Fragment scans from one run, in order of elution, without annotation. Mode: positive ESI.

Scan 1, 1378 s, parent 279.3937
219.1045 999
207.9295 31
205.1589 161
201.1097 179
149.1160 308

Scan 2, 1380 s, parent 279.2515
263.2733 37
219.1189 999
205.0933 189
201.1372 129
191.1191 35
149.1245 542

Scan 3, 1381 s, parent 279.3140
237.1796 30
223.2105 30
219.1246 999
205.1404 151
201.1114 149
165.1167 35
150.0233 56
149.1232 682

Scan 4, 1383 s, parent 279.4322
234.1795 23
233.2419 27
219.1270 999
205.1350 163
201.2578 48
201.0551 97
191.0387 26
159.1170 23
149.1009 559

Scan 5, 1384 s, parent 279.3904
261.1796 53
219.1109 999
205.1360 178
201.1320 147
149.1281 351

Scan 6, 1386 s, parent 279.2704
233.0855 21
230.1167 43
223.1108 36
221.1798 42
219.1245 999
205.1731 183
201.1252 225
149.1189 469
141.0230 20

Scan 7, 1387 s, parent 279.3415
261.3046 27
253.0546 33
219.1572 999
205.1616 312
201.1080 152
187.1482 37
167.1339 36
149.0896 666

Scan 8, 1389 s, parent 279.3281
256.2819 25
243.2116 31
222.1483 22
219.1389 999
205.1360 401
204.2398 52
201.1094 228
167.0854 24
149.1022 549

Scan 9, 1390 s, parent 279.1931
242.9908 20
242.1652 33
219.2680 68
219.1050 999
205.1303 353
201.1198 181
199.2108 21
194.0858 22
167.1790 35
149.1058 770
145.1167 60
121.0547 44

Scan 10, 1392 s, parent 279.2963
223.0783 52
219.0883 999
205.1443 152
201.1062 133
190.9702 23
149.1693 178

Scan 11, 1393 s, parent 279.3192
261.0935 36
219.1373 999
205.0757 199
201.0271 187
184.2105 37
149.1175 630

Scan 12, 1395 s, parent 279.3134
242.9952 24
223.0857 32
219.1341 999
205.0709 523
201.1176 202
149.1084 756
145.1796 52

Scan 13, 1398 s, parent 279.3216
250.9920 26
223.1171 21
219.1230 999
205.1186 402
201.1487 126
172.0545 31
165.1483 28
149.1128 408

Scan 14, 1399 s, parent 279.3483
253.3059 43
219.1182 999
205.1091 183
201.0818 59
189.0858 43
149.0676 505
108.1483 32

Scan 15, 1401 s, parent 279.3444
250.2729 39
243.1166 27
234.0544 38
219.1355 999
205.2338 101
204.7766 23
201.0417 60
149.1105 421

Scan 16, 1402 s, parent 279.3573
231.9608 39
223.1170 34
219.0919 999
205.0078 177
201.0828 184
149.1696 55
149.0578 398
131.1482 63

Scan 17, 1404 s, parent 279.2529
261.2107 26
258.1170 45
233.2734 33
219.1228 999
215.1938 47
205.1134 230
203.7731 22
201.1743 286
169.1167 47
149.0943 693

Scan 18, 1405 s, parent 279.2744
263.2733 48
225.1169 27
222.1482 26
219.1330 999
215.2420 22
205.1208 143
201.0719 50
167.0544 46
149.1343 345

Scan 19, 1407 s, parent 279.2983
243.1170 46
219.1133 999
205.1357 119
204.8764 133
201.0775 187
191.0560 28
163.2107 39
149.1139 329

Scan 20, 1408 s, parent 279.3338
219.1553 999
205.1321 151
201.1368 73
149.0966 552

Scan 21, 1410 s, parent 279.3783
261.2726 64
255.0859 29
233.0543 35
220.9920 33
219.1043 999
205.1078 115
201.1379 488
193.8663 25
167.0396 64
150.1482 40
149.1348 518

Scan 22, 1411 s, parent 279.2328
223.1797 25
219.1239 999
205.0810 277
201.1739 168
149.1152 778

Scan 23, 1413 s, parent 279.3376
225.1794 31
223.1450 36
221.1431 24
219.1224 999
205.0536 310
201.1087 138
191.1170 24
149.1300 339

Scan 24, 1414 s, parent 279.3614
261.3255 49
219.1147 999
205.1633 150
201.1081 24
149.1504 245

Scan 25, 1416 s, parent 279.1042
261.2089 58
223.1671 72
219.1281 999
217.2420 23
205.1154 102
203.7754 49
201.1711 169
154.1795 39
149.1205 480

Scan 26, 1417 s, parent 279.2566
261.9294 30
261.1663 23
247.2733 43
237.1450 41
223.0953 46
219.2721 131
219.1238 999
210.9921 40
205.1517 388
201.0555 187
167.0542 29
149.1605 743
145.0854 38

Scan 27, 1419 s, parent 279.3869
261.2885 41
219.1120 999
215.1169 52
205.1199 221
201.1076 56
195.2106 30
167.1486 26
164.9603 20
149.1521 577

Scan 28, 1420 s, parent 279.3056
261.2070 63
219.1179 999
215.1483 29
205.0974 241
201.1093 99
181.1632 46
179.1795 35
167.0231 45
149.1188 741

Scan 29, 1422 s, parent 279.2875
222.2421 47
221.1482 27
219.1732 999
205.1609 140
204.7999 43
201.1071 182
149.0583 604

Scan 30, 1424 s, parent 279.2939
261.1484 24
251.2735 29
243.0231 43
233.1484 45
219.1382 999
205.1288 174
201.1065 292
149.1285 535

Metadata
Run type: blank
Method: positive mode, ion trap
Project: C.lacinia e T. diversifolia
Repository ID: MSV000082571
